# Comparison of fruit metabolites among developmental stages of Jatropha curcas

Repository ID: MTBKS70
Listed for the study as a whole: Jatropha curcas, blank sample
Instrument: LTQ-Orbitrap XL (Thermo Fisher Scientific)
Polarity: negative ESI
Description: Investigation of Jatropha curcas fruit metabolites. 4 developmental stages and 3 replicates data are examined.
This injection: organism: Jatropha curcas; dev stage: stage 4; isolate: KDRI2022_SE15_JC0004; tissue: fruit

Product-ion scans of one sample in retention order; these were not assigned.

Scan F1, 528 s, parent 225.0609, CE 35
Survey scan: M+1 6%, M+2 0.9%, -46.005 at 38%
179.076:100

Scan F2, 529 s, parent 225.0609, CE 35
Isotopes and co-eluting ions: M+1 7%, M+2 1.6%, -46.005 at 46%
178.993:100

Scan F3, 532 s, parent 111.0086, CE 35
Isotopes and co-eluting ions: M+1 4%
67.074:100

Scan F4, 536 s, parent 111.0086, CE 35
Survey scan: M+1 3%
67.007:100

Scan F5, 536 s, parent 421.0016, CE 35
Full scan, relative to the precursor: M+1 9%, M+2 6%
190.985:100

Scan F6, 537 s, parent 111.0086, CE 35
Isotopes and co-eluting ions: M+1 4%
67.031:100

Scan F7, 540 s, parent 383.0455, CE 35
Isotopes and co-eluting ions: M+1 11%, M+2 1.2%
191.094:100

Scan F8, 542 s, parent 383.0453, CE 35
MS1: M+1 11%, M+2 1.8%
191.034:100

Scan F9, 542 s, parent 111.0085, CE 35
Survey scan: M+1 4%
67.066:100

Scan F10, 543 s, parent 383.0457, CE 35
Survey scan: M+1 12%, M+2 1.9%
191.089:100

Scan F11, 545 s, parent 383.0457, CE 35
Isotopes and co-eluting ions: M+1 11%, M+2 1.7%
191.045:100

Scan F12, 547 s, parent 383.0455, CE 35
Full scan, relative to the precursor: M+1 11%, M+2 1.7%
341.378:6 191.105:100

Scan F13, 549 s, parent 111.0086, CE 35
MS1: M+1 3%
67.074:100

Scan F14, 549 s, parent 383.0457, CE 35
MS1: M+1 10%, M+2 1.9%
191.077:100

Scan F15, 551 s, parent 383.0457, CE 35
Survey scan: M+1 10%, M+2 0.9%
221.081:4 191.063:100 155.188:4

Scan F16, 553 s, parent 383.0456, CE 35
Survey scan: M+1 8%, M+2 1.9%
338.812:8 324.734:16 221.071:16 191.022:100

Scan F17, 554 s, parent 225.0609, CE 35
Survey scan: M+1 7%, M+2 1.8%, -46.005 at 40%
179.072:100

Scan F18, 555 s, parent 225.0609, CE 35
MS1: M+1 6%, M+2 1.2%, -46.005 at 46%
178.984:100

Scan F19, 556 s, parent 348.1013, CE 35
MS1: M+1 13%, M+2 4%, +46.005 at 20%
304.010:85 207.062:100

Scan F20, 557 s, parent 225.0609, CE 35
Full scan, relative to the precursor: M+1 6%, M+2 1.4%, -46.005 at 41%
179.059:100

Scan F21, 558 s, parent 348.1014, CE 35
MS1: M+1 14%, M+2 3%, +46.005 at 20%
304.139:80 207.066:100

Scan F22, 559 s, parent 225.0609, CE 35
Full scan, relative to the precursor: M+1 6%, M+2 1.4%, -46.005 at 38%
179.049:100

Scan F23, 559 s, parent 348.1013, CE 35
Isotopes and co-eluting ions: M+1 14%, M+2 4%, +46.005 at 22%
304.046:80 207.016:100

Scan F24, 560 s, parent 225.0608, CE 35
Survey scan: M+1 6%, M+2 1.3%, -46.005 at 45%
179.043:100

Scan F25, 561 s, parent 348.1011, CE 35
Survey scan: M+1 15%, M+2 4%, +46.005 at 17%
304.053:85 207.047:100

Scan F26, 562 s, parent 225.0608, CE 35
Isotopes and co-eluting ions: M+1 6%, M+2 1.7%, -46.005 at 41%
179.002:100

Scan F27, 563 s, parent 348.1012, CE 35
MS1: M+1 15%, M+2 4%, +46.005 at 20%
304.066:81 207.038:100

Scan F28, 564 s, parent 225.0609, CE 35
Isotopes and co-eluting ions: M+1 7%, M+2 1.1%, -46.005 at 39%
178.970:100

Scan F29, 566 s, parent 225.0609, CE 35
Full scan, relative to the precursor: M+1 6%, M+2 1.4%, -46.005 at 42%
179.073:100

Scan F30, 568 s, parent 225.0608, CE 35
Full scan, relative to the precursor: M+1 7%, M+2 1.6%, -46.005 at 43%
178.968:100

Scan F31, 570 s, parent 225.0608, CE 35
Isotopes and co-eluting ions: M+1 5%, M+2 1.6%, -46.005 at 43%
179.035:100

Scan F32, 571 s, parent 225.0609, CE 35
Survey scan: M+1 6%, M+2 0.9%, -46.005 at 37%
178.976:100

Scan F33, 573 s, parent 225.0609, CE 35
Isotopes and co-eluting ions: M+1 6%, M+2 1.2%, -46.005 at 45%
179.001:100

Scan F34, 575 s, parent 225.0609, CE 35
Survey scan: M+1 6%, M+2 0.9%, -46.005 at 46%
179.087:100

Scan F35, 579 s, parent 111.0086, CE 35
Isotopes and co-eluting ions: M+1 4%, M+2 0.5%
67.060:100

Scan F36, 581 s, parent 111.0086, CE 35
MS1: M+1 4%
66.950:100

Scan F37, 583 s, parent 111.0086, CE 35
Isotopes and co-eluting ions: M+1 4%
66.973:100

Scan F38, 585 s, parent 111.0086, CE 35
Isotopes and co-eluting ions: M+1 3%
66.957:100

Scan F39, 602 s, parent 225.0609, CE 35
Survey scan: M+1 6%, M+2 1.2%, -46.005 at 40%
179.075:100

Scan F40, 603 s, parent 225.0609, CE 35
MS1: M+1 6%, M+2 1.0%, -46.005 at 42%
179.065:100

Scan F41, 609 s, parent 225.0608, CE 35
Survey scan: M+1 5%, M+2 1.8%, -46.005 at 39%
178.975:100

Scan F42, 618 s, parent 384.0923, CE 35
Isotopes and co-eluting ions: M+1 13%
347.841:8 324.077:100 162.011:20

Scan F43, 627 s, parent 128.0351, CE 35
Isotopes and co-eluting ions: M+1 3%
110.087:24 83.971:100 83.075:19 53.984:10

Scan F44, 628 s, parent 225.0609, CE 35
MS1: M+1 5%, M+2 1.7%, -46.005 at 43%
179.022:100

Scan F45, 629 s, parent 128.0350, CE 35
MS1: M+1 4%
110.061:29 84.185:100 82.127:94

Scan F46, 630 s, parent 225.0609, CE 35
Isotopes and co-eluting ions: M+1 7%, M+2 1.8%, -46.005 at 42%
179.032:100

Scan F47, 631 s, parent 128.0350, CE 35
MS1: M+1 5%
110.104:29 98.245:7 84.123:87 82.099:100

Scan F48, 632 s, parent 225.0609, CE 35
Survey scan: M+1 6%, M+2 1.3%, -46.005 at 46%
178.959:100

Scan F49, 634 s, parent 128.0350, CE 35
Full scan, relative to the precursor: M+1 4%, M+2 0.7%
109.933:40 84.090:100 82.220:75 66.421:12

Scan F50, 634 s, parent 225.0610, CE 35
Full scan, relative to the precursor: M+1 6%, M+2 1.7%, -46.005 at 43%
178.999:100

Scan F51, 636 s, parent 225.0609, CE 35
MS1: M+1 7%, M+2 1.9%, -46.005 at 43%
178.990:100
